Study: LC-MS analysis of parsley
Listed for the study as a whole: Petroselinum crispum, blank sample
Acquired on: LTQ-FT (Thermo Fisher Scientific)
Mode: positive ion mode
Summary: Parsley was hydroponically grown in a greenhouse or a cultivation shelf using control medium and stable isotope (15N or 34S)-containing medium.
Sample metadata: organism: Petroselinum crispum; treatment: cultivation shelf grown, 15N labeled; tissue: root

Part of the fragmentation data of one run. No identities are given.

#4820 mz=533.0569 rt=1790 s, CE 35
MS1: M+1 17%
strong (>30%): 486.9659
medium (5-30%): 349.0106 355.1645 401.1214 457.0704
weak (<5%): 335.1563 356.3062 451.2556

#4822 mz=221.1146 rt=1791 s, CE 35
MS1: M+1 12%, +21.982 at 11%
strong (>30%): 90.9533 203.0433
medium (5-30%): 185.0800
weak (<5%): 72.9963 117.0605 175.0541

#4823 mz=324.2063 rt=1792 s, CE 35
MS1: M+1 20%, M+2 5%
strong (>30%): 268.1775
weak (<5%): 212.1237

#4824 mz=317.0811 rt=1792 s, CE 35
strong (>30%): 122.9731 154.9560 195.1323
medium (5-30%): 276.0538 281.0626 298.7055 299.3113
weak (<5%): 253.0336 271.0363 273.1915

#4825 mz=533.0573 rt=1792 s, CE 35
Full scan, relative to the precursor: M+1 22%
strong (>30%): 486.9790
medium (5-30%): 349.0848 353.0161 355.1690 457.0471 515.4200
weak (<5%): 401.0886 417.4462 514.6768 524.3443

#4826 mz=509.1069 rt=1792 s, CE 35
strong (>30%): 171.0445 261.1241 491.2805
medium (5-30%): 303.0985 361.1088 378.2302 379.2811 455.1966 473.2325 490.6633

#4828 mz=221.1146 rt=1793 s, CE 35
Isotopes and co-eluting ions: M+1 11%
strong (>30%): 90.9716 203.0550
medium (5-30%): 116.9963 175.1131 185.0697
weak (<5%): 72.9195

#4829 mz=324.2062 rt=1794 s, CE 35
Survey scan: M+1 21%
strong (>30%): 268.1301
weak (<5%): 212.0827

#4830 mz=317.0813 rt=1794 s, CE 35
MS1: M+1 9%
strong (>30%): 123.0468 155.0022
medium (5-30%): 195.0682 253.0620 271.1288 276.1370 281.0496 299.2319
weak (<5%): 273.3416 288.9027

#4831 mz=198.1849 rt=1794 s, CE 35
strong (>30%): 69.0090 80.9274 82.9372 93.0556 95.0583 97.0715 107.0203 113.9975 120.9731 157.0495

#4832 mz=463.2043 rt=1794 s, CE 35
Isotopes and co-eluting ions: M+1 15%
strong (>30%): 243.1455
medium (5-30%): 217.1246 329.3139 333.1366 419.3216 444.4359 445.3549
weak (<5%): 249.0303 417.1155 427.0956

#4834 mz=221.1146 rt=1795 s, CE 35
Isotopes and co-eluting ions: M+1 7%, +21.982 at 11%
strong (>30%): 90.9288 203.1475
medium (5-30%): 185.1624
weak (<5%): 72.9748 116.9854 175.1105

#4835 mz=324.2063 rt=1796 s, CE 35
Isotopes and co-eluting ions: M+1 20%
strong (>30%): 268.1797
weak (<5%): 212.1883

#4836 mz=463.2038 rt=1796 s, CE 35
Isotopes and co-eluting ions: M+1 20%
strong (>30%): 243.1758 445.3217
medium (5-30%): 217.1681 329.3381 444.7077
weak (<5%): 305.2152 333.0966 349.3959 419.0467 453.8243

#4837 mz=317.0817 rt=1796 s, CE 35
strong (>30%): 155.0598
medium (5-30%): 123.0140 195.0576 276.1776 281.0866 299.2738
weak (<5%): 203.1360 253.0107 271.0449 275.0845

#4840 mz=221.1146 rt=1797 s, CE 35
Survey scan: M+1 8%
strong (>30%): 90.9780 203.1381
medium (5-30%): 185.0641
weak (<5%): 73.0048 117.0202 175.1110

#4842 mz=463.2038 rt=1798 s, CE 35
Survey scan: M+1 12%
strong (>30%): 243.1808
medium (5-30%): 217.1714 329.3345 444.7018 445.3569
weak (<5%): 225.1965 301.0970 315.3369 333.3226 454.5446

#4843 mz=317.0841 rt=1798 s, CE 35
strong (>30%): 154.9568
medium (5-30%): 122.9853 195.1232 281.1263 299.2388
weak (<5%): 253.0582 271.1319 276.0390

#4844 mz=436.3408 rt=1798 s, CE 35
strong (>30%): 391.1792
medium (5-30%): 390.3854 418.1643 419.1344
weak (<5%): 306.2159 365.3694 376.1491 382.1625 400.3720 404.2995

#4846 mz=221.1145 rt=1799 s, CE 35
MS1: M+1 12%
strong (>30%): 91.0323 203.1529
medium (5-30%): 175.0372 185.0434
weak (<5%): 72.9533 116.9250

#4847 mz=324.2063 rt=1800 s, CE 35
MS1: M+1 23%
strong (>30%): 268.2070
weak (<5%): 212.0839

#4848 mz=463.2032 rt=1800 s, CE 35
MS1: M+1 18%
strong (>30%): 243.1573
medium (5-30%): 217.2615 445.2088
weak (<5%): 283.2150 301.1086 313.0964 315.2953 331.7811 333.3817 427.2691

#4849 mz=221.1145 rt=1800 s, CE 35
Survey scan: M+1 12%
strong (>30%): 90.9540 203.0885 204.0898
medium (5-30%): 91.9498 117.0287 152.0055 175.1364 185.0406 186.0681
weak (<5%): 72.9568

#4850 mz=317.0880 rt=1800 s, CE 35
strong (>30%): 154.9700
medium (5-30%): 122.9828 276.1325 299.2165
weak (<5%): 195.1122 253.1407 281.0365

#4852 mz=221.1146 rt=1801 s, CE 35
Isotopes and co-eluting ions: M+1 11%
strong (>30%): 90.9505 203.0655
medium (5-30%): 185.0164
weak (<5%): 72.9810 116.9447 175.0345

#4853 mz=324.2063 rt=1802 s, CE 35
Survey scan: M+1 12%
strong (>30%): 268.1732
weak (<5%): 212.0932

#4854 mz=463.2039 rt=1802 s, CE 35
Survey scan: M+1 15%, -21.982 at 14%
strong (>30%): 243.1821
medium (5-30%): 427.2506 444.7014 445.3689
weak (<5%): 217.1921 301.2840 329.2758 347.2320 349.2560 419.0219

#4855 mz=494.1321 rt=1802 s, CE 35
strong (>30%): 347.0633 364.0505 365.2305 459.1836 476.2680 477.2389
medium (5-30%): 310.9837 346.1864 404.1673 458.2056

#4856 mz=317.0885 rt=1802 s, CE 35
strong (>30%): 155.0304
medium (5-30%): 276.1608 299.1391
weak (<5%): 122.9980 195.1117

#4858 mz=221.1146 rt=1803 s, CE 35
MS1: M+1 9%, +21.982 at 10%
strong (>30%): 90.9226 203.1020
medium (5-30%): 175.0546 185.0640
weak (<5%): 72.9421 116.9760

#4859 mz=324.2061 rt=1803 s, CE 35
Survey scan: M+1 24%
strong (>30%): 268.1905
weak (<5%): 212.0969

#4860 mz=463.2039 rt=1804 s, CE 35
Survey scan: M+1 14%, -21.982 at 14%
strong (>30%): 243.1397
medium (5-30%): 444.7458 445.4345
weak (<5%): 217.2672 315.0545 329.2462 333.2543 427.1550

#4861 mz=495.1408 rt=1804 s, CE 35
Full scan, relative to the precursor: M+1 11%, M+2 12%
strong (>30%): 347.1308 364.1273 365.2544 459.2767 476.2554 477.2843
medium (5-30%): 346.1106 404.1485 405.2480 458.3107

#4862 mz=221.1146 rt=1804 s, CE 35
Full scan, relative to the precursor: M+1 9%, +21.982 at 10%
strong (>30%): 90.9236 203.0747 204.0806
medium (5-30%): 92.0479 117.0105 175.1552 185.0701 186.1546
weak (<5%): 72.9293 152.1056

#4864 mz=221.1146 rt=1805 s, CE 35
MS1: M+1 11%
strong (>30%): 90.9932 203.0748
medium (5-30%): 185.0556
weak (<5%): 72.9486 116.9502 175.1314

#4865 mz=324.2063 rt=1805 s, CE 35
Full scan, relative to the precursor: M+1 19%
strong (>30%): 268.2014
weak (<5%): 212.0885

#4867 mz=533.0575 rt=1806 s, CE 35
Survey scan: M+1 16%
strong (>30%): 486.9731
medium (5-30%): 319.1959 349.0305 355.1199 401.0833 457.1390
weak (<5%): 356.1801 469.1825 514.6877 515.4191

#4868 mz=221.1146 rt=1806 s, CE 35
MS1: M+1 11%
strong (>30%): 90.9618 203.1223 204.1908
medium (5-30%): 91.9837 116.9573 185.0569 186.1407
weak (<5%): 72.9881 152.0908 175.0715

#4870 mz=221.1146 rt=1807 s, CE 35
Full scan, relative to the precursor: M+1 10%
strong (>30%): 90.9365 203.0717
medium (5-30%): 175.0846 185.0558
weak (<5%): 72.9974 116.9979

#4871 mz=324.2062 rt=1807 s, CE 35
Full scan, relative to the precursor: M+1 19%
strong (>30%): 268.2017
weak (<5%): 212.1357

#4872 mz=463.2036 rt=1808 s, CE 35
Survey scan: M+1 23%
strong (>30%): 243.0651
medium (5-30%): 329.3643 444.6671 445.4358
weak (<5%): 300.9838 315.3520 333.2685 349.0307 427.3945

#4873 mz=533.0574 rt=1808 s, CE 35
strong (>30%): 487.0187
medium (5-30%): 319.1472 349.1254 355.0476 401.0755 457.1719
weak (<5%): 356.3031 451.2111 456.5389 468.9757

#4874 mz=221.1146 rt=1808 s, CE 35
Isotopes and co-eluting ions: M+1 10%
strong (>30%): 90.9043 203.0730 204.0704
medium (5-30%): 92.0467 116.9495 152.0327 185.0386 186.1338
weak (<5%): 72.9697 175.1266

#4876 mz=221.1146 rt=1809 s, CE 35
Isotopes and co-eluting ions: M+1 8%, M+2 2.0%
strong (>30%): 90.9598 203.0632
medium (5-30%): 185.0759
weak (<5%): 73.0015 117.0057 175.1139

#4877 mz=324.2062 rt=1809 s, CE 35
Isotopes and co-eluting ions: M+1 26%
strong (>30%): 268.1887
weak (<5%): 212.1695

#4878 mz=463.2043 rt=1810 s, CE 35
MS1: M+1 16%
strong (>30%): 243.1847
medium (5-30%): 329.2430 445.2809
weak (<5%): 217.2080 315.1769 417.1650 427.1602 453.7448

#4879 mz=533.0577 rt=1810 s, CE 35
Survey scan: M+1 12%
strong (>30%): 486.9568
medium (5-30%): 348.9977 355.2075 356.1630 401.0294 457.0833
weak (<5%): 319.1151 451.1252

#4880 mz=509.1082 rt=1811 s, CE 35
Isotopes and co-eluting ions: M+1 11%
strong (>30%): 170.9591 261.0944 491.1525
medium (5-30%): 423.1917 455.2446 473.1631
weak (<5%): 303.0895 351.0838 437.0454 463.2111

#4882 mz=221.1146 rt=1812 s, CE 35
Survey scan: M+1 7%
strong (>30%): 91.0115 203.0595
medium (5-30%): 185.0730
weak (<5%): 117.0557 175.1368

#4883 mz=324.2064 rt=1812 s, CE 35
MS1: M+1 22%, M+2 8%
strong (>30%): 268.2053
weak (<5%): 212.1548

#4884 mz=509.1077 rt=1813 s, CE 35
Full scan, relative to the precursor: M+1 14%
strong (>30%): 171.0147 261.1032 491.3405
medium (5-30%): 303.1022 351.1572 379.1219 455.0606 463.1024 473.2321 490.5150

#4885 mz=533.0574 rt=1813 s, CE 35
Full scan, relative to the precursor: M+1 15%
strong (>30%): 486.9439
medium (5-30%): 319.0786 349.1234 355.1140 401.1777 457.0840
weak (<5%): 356.2408 451.1234 514.5048

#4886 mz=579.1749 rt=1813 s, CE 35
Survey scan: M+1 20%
strong (>30%): 269.1441 311.1401 448.9669
medium (5-30%): 174.9850 181.0813 193.1162 238.9915 417.4065 503.3129 561.3156

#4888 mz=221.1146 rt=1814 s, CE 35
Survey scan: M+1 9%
strong (>30%): 90.9259 203.0696
medium (5-30%): 185.1231
weak (<5%): 72.8919 116.9567 175.1405

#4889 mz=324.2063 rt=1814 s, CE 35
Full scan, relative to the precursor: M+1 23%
strong (>30%): 268.1924
weak (<5%): 212.2147

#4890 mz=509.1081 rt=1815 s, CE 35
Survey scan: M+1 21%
strong (>30%): 170.9490 261.0431 491.0854
medium (5-30%): 303.1773 455.3087 473.2308
weak (<5%): 351.0987 379.2251 411.1506 463.1716

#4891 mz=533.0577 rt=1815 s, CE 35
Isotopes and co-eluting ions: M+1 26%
strong (>30%): 486.9534
medium (5-30%): 319.2402 349.1136 355.1841 401.1607 457.1384 514.6200
weak (<5%): 229.1182 451.2438 515.3751

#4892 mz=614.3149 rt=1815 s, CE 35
strong (>30%): 481.3862 496.2229 577.3499 595.5629
medium (5-30%): 378.0793 480.4006 485.2091 596.3340 600.0579 604.9173

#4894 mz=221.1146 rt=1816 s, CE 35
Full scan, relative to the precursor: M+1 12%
strong (>30%): 90.9628 203.0850
medium (5-30%): 175.0604 185.0811
weak (<5%): 73.0083 116.9528

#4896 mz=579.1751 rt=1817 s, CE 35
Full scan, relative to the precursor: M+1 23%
strong (>30%): 269.0789 311.1203 449.1268
medium (5-30%): 181.1040 193.0778 239.0611 310.2689 417.3867 503.4127 560.8177

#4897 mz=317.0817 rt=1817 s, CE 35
strong (>30%): 122.9919 155.0606 195.1189 299.0107
medium (5-30%): 253.0800 276.0995 281.0290
weak (<5%): 149.0700 271.2044 289.0575

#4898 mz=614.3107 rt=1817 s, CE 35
strong (>30%): 349.3532 451.2456 452.1678 481.3726 486.3775 595.3991 596.4005
medium (5-30%): 474.4996 597.2037 598.6459

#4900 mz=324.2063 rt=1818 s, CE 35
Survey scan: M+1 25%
strong (>30%): 268.1480
weak (<5%): 212.1968

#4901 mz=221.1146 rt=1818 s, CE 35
strong (>30%): 90.9330 203.0784
medium (5-30%): 175.0426 185.0663
weak (<5%): 72.9499 116.9634

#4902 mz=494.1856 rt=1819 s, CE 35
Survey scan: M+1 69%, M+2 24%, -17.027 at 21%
strong (>30%): 321.0281 338.9375 476.4114
medium (5-30%): 162.9846 205.0481 229.0682 247.0625 265.0586 300.9175 475.5223

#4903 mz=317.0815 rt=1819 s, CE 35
strong (>30%): 123.0295 155.0775 195.0715
medium (5-30%): 271.1902 276.0191 281.1155 299.1426
weak (<5%): 149.1080 253.2209 307.9808

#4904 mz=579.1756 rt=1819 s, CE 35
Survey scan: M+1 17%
strong (>30%): 269.1239 311.0818 449.0214
medium (5-30%): 181.0474 193.1248 239.1734 345.2186 543.0336 560.4443 561.2771

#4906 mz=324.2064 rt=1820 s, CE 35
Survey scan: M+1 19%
strong (>30%): 268.2012
weak (<5%): 212.0970

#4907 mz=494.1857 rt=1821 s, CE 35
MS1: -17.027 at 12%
strong (>30%): 320.2667 320.9420 338.9778
medium (5-30%): 145.0620 163.0262 247.0684 279.0728 300.9425 338.3530 476.4052

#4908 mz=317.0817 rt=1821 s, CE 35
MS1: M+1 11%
strong (>30%): 123.0509 155.0426
medium (5-30%): 149.1114 195.0544 271.0344 281.0991 299.2793
weak (<5%): 276.1073

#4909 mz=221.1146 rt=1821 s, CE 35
strong (>30%): 90.9340 185.0668 203.1511
medium (5-30%): 175.0943
weak (<5%): 72.8812 116.9631 193.1023

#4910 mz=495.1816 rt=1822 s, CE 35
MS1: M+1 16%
strong (>30%): 320.8725 338.8727
medium (5-30%): 145.0485 162.9805 187.0567 205.0467 247.0531 265.0314 301.1648 477.0068

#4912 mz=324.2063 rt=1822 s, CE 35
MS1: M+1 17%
strong (>30%): 268.1725
weak (<5%): 212.0597

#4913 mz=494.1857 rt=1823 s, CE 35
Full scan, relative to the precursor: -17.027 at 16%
strong (>30%): 300.8835 321.0199 338.9739
medium (5-30%): 162.8842 205.1028 247.0861 265.0025 320.1179 475.3412 476.9988

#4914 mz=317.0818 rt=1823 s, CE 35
strong (>30%): 123.0145 155.0338
medium (5-30%): 195.1102 299.1963
weak (<5%): 149.0713 253.1729 271.1463 281.1572 289.0615

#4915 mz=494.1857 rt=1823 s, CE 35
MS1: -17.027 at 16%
strong (>30%): 320.8469 338.8752
medium (5-30%): 162.9472 187.0596 205.0106 247.1124 265.0353 300.9897 322.0159 477.4137

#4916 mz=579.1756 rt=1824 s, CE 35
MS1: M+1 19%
strong (>30%): 269.0728 311.2029 449.1512
medium (5-30%): 175.0289 180.9602 193.0428 239.1128 310.1429 345.1409 561.3256

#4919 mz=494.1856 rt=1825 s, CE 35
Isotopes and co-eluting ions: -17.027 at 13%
strong (>30%): 320.9064 338.8864
medium (5-30%): 163.1277 205.1145 247.0403 265.1925 301.1783 302.9847 475.3196 476.2044

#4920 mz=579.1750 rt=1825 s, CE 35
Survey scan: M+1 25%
strong (>30%): 269.1594 311.1006
medium (5-30%): 175.0326 193.0738 217.0960 238.9486 310.2840 417.1959 449.1329 561.3117

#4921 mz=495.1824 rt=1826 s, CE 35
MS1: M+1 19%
strong (>30%): 301.0186 320.3333 320.9875 338.9150 476.9760
medium (5-30%): 162.9765 205.1683 264.9650 321.9457 365.2871

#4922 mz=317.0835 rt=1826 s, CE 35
strong (>30%): 155.0448
medium (5-30%): 122.9579 195.0172 299.2094
weak (<5%): 149.1159 271.2191 281.0981

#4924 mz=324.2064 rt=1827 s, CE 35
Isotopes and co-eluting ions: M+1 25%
strong (>30%): 268.2119
weak (<5%): 212.1494

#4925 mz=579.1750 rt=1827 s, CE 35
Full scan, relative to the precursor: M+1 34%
strong (>30%): 269.2018 311.1771 449.1170
medium (5-30%): 180.9910 193.0547 238.9008 310.2790 345.0569 417.2471 561.2506

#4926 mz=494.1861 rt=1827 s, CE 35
strong (>30%): 320.9315 338.9023
medium (5-30%): 162.8278 247.1047 265.1710 300.9930 320.1668 475.3781 476.4296 484.5926

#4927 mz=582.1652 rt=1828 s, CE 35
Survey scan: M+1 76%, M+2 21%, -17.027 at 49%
strong (>30%): 207.0970 231.0343 249.1180 353.1051 389.0676 405.3585 406.9280 424.6627 564.3428
medium (5-30%): 563.3967

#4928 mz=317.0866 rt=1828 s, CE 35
strong (>30%): 154.9582
medium (5-30%): 122.9816 299.0784
weak (<5%): 148.9546 195.0403 271.0884 281.1493

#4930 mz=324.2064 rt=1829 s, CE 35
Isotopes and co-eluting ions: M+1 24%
strong (>30%): 268.1852
weak (<5%): 212.1052

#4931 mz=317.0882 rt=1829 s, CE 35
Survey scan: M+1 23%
strong (>30%): 154.9591
medium (5-30%): 123.0354 299.2225
weak (<5%): 271.1720

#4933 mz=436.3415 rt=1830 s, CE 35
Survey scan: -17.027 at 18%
strong (>30%): 391.0723
medium (5-30%): 149.0793 390.3152 418.3415
weak (<5%): 306.2305 343.0801 389.0803 413.8720 419.0993 427.6523

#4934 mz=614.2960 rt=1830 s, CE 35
strong (>30%): 481.3669 483.3841 507.1616 595.2190
medium (5-30%): 333.6838 335.2369 473.2117 482.4214 568.4396 596.5544

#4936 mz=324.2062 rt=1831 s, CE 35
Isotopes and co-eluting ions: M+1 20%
strong (>30%): 268.1689
weak (<5%): 212.0598

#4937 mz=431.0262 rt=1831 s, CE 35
strong (>30%): 385.0210
medium (5-30%): 320.9283 338.8811
weak (<5%): 413.3026

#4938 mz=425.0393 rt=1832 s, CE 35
strong (>30%): 295.2116 384.2655 406.3522 407.3234
medium (5-30%): 259.1544 321.3458 360.4180 381.0643 389.3425 403.0038

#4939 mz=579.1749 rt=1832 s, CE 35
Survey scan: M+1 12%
strong (>30%): 193.0632 269.1302 311.1652 449.0073
medium (5-30%): 181.0775 238.9602 310.1391 417.3625 552.8442 561.3651

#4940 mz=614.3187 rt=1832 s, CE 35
strong (>30%): 481.6969 526.5388 596.0182 600.7142
medium (5-30%): 400.4674 443.4072 456.2592 498.3528 513.5419 596.6942

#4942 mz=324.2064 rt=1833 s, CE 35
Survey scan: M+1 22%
strong (>30%): 268.2065
weak (<5%): 212.1758

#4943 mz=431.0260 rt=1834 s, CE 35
strong (>30%): 385.0268
medium (5-30%): 320.8451 339.0931
weak (<5%): 412.4547 413.3397

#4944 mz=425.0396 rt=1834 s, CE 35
strong (>30%): 381.1987 384.0047 407.2624
medium (5-30%): 263.1350 289.1893 303.2327 379.1352 380.1644 389.2922 406.3367

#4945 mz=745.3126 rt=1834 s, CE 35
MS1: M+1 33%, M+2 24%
strong (>30%): 481.2654 613.3041
medium (5-30%): 349.2383 373.3967 505.2120 522.8937 523.5059 612.3413 655.3954 727.1944

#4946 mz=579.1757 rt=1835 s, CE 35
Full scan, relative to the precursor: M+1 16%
strong (>30%): 269.1788 311.1607 449.1151
medium (5-30%): 175.1383 180.8808 193.0743 239.1734 310.0879 553.3878 561.4265
